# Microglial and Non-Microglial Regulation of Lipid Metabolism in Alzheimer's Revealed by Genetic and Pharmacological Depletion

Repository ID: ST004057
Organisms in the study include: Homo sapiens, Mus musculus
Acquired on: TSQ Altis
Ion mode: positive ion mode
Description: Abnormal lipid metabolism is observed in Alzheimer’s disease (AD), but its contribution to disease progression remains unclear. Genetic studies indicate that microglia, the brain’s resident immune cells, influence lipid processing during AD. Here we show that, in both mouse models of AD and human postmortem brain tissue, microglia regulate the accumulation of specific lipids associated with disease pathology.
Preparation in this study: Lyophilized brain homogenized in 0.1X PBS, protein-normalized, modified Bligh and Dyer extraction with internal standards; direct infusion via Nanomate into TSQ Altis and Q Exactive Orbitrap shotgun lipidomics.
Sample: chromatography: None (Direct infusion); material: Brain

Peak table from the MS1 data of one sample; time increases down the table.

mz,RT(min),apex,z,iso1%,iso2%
996.7,6.83,2.2e5,-,-,-
925.1,6.85,2.6e5,-,-,-
924.3,6.85,2.6e5,-,-,-
732.1,6.85,2.4e5,-,-,-
923.8,6.85,2.0e5,-,-,-
745.2,6.86,2.7e5,-,-,-
608.8,6.86,2.6e5,-,-,-
986.5,6.86,2.5e5,-,-,-
760.9,6.86,2.5e5,-,-,-
706.8,6.87,2.4e5,-,-,-
612.4,6.87,2.0e5,-,-,-
827.2,6.89,2.7e5,-,-,-
665.6,6.89,2.5e5,-,-,-
757.0,6.89,1.7e5,-,-,-
663.2,6.90,2.8e5,-,-,-
974.9,6.90,2.2e5,1,90,-
664.1,6.90,2.1e5,-,-,-
958.0,6.91,2.6e5,-,-,-
611.1,6.91,2.4e5,-,-,-
721.7,6.93,2.6e5,-,-,-
828.0,6.93,2.6e5,-,-,-
868.2,6.94,2.6e5,-,-,-
977.8,6.95,2.2e5,-,-,-
